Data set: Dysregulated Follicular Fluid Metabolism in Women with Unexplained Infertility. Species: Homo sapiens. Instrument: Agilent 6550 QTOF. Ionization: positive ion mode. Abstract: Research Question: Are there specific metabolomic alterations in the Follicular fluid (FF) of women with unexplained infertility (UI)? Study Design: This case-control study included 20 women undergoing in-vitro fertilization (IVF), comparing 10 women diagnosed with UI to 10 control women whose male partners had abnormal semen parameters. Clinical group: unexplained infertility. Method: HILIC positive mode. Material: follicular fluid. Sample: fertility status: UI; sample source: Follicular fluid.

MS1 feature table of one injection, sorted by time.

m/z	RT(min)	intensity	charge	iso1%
156.1110	1.86	2.6e3	-	-
320.1611	1.86	2.5e3	-	-
593.5917	1.86	2.5e3	-	-
171.1111	1.86	2.4e3	-	-
721.4997	1.86	2.3e3	-	-
297.1453	1.86	2.2e3	-	-
980.6508	1.86	2.2e3	-	-
343.2917	1.86	2.1e3	-	-
978.6354	1.86	1.8e3	-	-
243.2852	1.86	1.8e3	-	-
159.0452	1.86	1.6e3	-	-
397.3074	1.86	1.3e3	-	-
416.2209	1.90	1.1e4	1	22
121.0383	1.90	9.8e3	-	-
372.3069	1.90	5.1e3	-	-
647.5059	1.90	4.6e3	1	48
952.6213	1.90	4.3e3	1	52
716.5189	1.90	4.2e3	-	-
358.2919	1.90	3.8e3	-	-
532.4037	1.90	3.5e3	-	-
290.2668	1.90	3.3e3	-	-
661.5210	1.90	2.2e3	-	-
515.4078	1.90	1.7e3	-	-
540.5294	1.90	1.7e3	-	-
645.4889	1.90	1.6e3	-	-
263.1037	1.90	1.6e3	-	-
533.3863	1.90	1.5e3	-	-
565.5611	1.95	1.1e4	1	42
356.2775	1.95	2.7e3	-	-
700.5256	1.95	2.7e3	-	-
336.1555	1.95	2.6e3	-	-
485.2858	1.95	2.1e3	-	-
621.4333	1.95	1.8e3	-	-
158.1524	2.03	8.5e3	-	-
344.2763	2.03	7.9e3	1	23
861.6598	2.03	4.3e3	1	64
792.6614	2.03	4.2e3	1	57
526.4249	2.03	2.7e3	-	-
630.6109	2.03	1.7e3	-	-
330.2603	2.03	1.7e3	-	-
